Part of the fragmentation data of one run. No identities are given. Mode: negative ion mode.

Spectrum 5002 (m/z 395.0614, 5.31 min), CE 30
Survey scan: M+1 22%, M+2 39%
m/z 56.2235[69] 56.2446[82] 68.6101[77] 113.7849[76] 180.0065[75] 267.1053[100]

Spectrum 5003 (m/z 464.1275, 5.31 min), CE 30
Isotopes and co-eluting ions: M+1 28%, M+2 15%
m/z 61.9886[100] 71.9963[8] 140.0978[8] 168.0047[7] 418.0105[8]

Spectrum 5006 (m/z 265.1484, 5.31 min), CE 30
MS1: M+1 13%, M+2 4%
m/z 96.9604[18] 265.1485[100]

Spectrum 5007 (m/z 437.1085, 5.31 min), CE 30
m/z 53.9867[9] 116.9290[15] 121.1520[9] 269.0359[29] 304.6929[10] 422.2231[100]

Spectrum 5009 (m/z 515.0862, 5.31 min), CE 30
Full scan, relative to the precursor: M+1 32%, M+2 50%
m/z 94.0894[4] 111.0284[4] 181.0908[5] 250.0469[5] 329.0024[4] 347.0119[100] 348.0146[9] 461.1019[25] 462.1052[5]

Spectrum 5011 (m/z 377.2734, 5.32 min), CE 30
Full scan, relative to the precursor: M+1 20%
m/z 52.9300[13] 116.9291[100] 265.1485[21] 329.8414[15] 358.8468[18]

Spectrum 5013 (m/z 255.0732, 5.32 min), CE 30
m/z 50.4897[80] 53.4056[91] 54.7917[89] 86.8519[86] 186.6928[100]

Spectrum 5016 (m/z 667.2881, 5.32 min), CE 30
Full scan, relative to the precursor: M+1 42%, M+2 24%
m/z 96.9603[3] 265.1486[100] 266.1515[5]

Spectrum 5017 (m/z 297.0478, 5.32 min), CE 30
m/z 183.0134[33] 264.9846[16] 278.8194[24] 281.0155[29] 297.0489[100]

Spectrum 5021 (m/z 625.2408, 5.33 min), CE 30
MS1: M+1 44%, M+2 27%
m/z 96.9605[3] 265.1486[100] 266.1516[6]

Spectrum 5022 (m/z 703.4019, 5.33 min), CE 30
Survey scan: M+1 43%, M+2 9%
m/z 265.1487[100] 266.1522[7]

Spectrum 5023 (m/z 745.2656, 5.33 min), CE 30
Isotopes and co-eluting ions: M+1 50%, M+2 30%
m/z 265.1486[100] 266.1528[4]

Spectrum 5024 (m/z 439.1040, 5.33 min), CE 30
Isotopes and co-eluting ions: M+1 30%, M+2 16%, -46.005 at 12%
m/z 157.9929[35] 265.1490[100] 326.1967[37] 423.2300[63]

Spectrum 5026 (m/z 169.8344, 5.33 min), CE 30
m/z 125.0249[34] 132.8683[33] 134.8658[100] 169.8345[40]

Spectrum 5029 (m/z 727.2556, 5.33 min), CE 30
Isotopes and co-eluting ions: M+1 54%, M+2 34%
m/z 113.0544[3] 265.1486[100] 266.1535[6] 618.8630[3]

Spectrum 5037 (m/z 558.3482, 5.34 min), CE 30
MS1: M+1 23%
m/z 82.9207[33] 265.1489[100] 303.8568[29] 404.4504[31] 428.9053[35] 451.9964[31]

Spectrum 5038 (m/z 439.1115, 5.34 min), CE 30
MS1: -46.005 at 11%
m/z 63.9043[31] 189.1256[34] 212.9783[32] 257.9084[30] 265.1501[100] 269.0341[41]

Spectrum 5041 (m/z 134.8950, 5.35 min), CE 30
m/z 134.0477[1] 134.8676[5] 134.8951[100] 134.9164[1] 134.9221[1] 134.9393[1] 135.0315[1]

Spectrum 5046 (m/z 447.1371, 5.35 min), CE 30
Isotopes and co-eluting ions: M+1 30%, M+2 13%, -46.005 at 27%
m/z 265.1470[5] 269.0345[100] 270.0350[7] 287.0464[4] 401.1348[4]

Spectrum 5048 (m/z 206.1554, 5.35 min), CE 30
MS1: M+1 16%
m/z 64.1624[4] 118.3041[3] 206.1556[100]

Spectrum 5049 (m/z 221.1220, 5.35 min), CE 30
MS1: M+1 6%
m/z 75.7161[100] 77.9588[83] 86.9173[87] 130.2322[82] 160.4729[88]

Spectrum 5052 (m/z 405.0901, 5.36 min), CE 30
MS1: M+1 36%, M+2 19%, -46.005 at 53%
m/z 81.9309[25] 90.9264[19] 116.9291[100] 121.8612[21] 121.8741[19] 144.9409[23] 216.9484[21] 226.9882[76] 269.0349[47]

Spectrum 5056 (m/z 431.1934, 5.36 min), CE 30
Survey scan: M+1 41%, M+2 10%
m/z 100.9339[2] 116.9289[9] 152.9957[4] 153.1322[1] 162.9166[15] 177.9027[7] 178.9116[24] 179.9181[4] 205.9343[2] 297.1544[2] 308.9928[2] 395.1659[2] 413.1829[13] 414.1871[3] 431.1941[100]

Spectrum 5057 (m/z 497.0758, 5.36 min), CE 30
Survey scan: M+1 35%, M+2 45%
m/z 92.9633[44] 192.1347[41] 274.8800[60] 294.0479[43] 417.2342[47] 461.1008[100]

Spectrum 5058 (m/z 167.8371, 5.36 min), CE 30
m/z 51.2844[9] 89.8021[11] 107.7132[9] 132.8681[100] 143.9725[9] 152.4234[10] 167.8371[35]

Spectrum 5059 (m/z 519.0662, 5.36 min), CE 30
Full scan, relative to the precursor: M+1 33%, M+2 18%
m/z 116.9296[70] 348.0132[56] 349.0097[100] 397.2704[59]

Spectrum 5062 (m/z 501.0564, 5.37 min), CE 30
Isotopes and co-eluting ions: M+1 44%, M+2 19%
m/z 116.9286[73] 318.0147[57] 375.9572[56] 437.2440[86] 439.0215[100] 465.0306[61] 472.0182[93]

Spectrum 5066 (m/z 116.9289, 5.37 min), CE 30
m/z 73.0299[1] 99.9262[2] 116.9289[100]

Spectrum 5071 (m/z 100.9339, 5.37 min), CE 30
m/z 59.0141[1] 73.0298[3] 100.9340[100]

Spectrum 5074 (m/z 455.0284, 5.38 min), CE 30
m/z 55.0315[22] 90.9565[20] 125.9621[21] 332.1753[21] 391.2339[100] 409.2465[79] 423.2307[20]

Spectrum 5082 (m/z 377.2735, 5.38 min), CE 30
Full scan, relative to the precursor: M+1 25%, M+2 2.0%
m/z 82.8199[80] 84.7677[88] 86.8554[90] 110.4425[79] 116.9284[100] 229.4470[76] 240.3337[74] 358.8663[81]

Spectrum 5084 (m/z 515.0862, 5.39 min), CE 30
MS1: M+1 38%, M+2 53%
m/z 55.9079[3] 77.1051[3] 347.0121[100] 348.0143[11] 461.1003[20]

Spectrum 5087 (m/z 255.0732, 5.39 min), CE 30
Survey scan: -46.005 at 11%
m/z 58.0275[92] 59.5263[89] 110.5849[100] 136.8453[97]

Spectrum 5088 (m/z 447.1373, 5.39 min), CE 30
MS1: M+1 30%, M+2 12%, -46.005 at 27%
m/z 68.5051[11] 73.1752[10] 130.5582[13] 269.0348[100] 270.0357[45] 271.0333[11]

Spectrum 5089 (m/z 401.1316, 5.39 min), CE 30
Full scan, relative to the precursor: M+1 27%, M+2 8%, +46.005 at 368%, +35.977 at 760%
m/z 62.0660[3] 251.0242[7] 269.0346[100] 270.0355[10]

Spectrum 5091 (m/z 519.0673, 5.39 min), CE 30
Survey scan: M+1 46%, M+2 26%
m/z 61.9886[13] 101.0696[9] 116.9288[59] 347.0140[18] 348.0120[52] 349.0110[100] 350.0128[28] 351.0092[20] 462.1023[14] 463.1017[18] 489.9373[17] 503.9557[10]

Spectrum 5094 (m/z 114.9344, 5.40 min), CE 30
m/z 41.7125[5] 54.7760[4] 73.1306[5] 114.9345[100]

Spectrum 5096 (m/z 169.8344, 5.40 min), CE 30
m/z 41.9987[2] 125.0249[61] 125.0977[2] 126.0290[5] 132.8683[30] 134.8658[100] 169.8346[38]

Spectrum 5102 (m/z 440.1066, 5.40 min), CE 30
m/z 61.8184[47] 68.1479[51] 100.0410[100] 111.3834[54] 161.5274[54]

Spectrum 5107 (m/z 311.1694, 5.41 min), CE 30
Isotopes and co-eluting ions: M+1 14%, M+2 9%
m/z 59.0250[2] 74.1074[3] 82.9883[2] 120.8644[2] 127.0118[2] 242.9886[3] 311.1695[100]

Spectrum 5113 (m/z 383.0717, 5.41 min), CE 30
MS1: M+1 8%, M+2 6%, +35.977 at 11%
m/z 107.9943[60] 300.0200[80] 337.3472[100] 351.9023[62]

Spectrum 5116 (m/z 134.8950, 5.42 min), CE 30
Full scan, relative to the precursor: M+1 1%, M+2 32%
m/z 134.0478[2] 134.8674[7] 134.8951[100] 134.9167[1] 134.9220[1] 134.9397[1] 135.0318[1] 135.0458[1]

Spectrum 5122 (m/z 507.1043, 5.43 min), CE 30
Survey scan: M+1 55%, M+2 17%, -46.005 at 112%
m/z 147.1665[11] 347.0185[15] 401.2213[60] 461.0997[100] 492.5215[13]

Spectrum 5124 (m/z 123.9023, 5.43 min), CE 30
m/z 41.9226[6] 45.3267[8] 47.6884[6] 75.6493[6] 84.6942[7] 115.3361[6] 123.9025[100]

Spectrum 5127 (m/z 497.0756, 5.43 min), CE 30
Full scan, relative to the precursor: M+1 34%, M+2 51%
m/z 95.1002[34] 167.9842[30] 240.1117[30] 461.1001[100]

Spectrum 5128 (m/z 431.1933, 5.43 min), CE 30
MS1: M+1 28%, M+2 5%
m/z 116.9285[7] 120.9504[6] 162.9174[12] 178.9110[23] 241.8134[8] 413.1902[8] 431.1939[100]

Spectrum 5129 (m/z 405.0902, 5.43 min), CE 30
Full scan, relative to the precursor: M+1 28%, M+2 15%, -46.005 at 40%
m/z 53.5649[18] 105.4946[21] 107.3208[17] 179.1375[20] 205.7266[20] 226.9868[100] 269.0353[71]

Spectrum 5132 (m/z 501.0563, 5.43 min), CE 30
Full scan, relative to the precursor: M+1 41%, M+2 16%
m/z 116.9293[100] 140.8797[42] 231.0154[40] 439.0233[72] 455.0146[53] 465.0369[46] 472.0179[82] 501.0596[48]

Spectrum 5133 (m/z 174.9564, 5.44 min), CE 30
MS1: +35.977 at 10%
m/z 44.0536[11] 44.9984[29] 146.9616[100]

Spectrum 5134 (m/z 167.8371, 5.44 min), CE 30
m/z 109.1268[8] 132.8684[100] 152.8075[8] 167.8376[25]

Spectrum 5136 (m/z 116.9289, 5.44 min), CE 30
m/z 73.0299[1] 99.9261[2] 116.9289[100]

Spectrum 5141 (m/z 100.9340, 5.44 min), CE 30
m/z 57.0349[1] 59.0139[1] 73.0298[3] 100.9340[100]

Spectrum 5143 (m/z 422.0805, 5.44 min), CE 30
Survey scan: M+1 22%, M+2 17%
m/z 53.7219[22] 53.7957[26] 61.9887[100] 132.6055[24] 135.4418[25] 287.0561[36]

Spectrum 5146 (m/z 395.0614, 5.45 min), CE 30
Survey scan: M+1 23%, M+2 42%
m/z 55.9900[18] 78.9594[23] 116.9284[100] 152.9960[25] 226.9885[94] 228.0615[23] 269.0360[84] 311.1725[23] 349.0113[57] 388.3470[21]

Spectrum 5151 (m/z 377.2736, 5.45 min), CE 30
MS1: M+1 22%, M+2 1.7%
m/z 74.2218[18] 87.6916[19] 88.7982[21] 109.0509[23] 116.9286[100] 274.4716[21] 358.8496[23]

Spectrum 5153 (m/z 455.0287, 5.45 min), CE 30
m/z 72.0385[7] 169.8978[7] 233.0825[21] 259.0974[8] 297.1146[10] 312.1375[46] 313.1447[9] 326.1548[12] 327.1616[100] 342.1507[19] 378.1841[14] 391.2363[37] 393.2086[26] 396.1979[7] 409.2481[33] 411.2199[45] 419.0556[10] 440.1870[49]

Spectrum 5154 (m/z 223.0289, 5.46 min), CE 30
m/z 67.0080[1] 104.1238[1] 137.0126[1] 159.9704[1] 223.0289[100]

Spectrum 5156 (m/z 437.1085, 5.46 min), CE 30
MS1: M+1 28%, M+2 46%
m/z 80.9658[3] 123.0046[3] 144.1276[2] 149.0485[2] 204.0443[4] 225.0858[3] 232.0393[2] 247.0611[4] 269.0345[100] 270.0371[8] 287.0467[4] 309.1126[12] 352.1167[2] 393.2073[5] 401.1338[7] 419.3679[2] 422.1709[4]

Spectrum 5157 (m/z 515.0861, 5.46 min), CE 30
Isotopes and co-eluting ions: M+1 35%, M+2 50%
m/z 233.8919[3] 347.0121[100] 348.0123[10] 461.0966[21] 462.0987[4] 464.7188[3]

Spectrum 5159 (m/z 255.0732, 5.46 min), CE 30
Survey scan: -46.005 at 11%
m/z 54.4010[95] 59.5831[80] 60.7693[78] 166.3931[81] 187.8880[100]

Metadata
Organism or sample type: Chryseobacterium timonianum
Acquired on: Thermo Orbitrap Exploris 120
This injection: method: negative ion mode; treatment: psychrophilic isolate inoculated, 6.5 C for 10 days; group: psychrophile; strain: isolate C5; material: sterilized milk culture; chromatography: Reversed phase; ACQUITY UPLC HSS T3 (150 x 2.1mm,1.8um)
Title: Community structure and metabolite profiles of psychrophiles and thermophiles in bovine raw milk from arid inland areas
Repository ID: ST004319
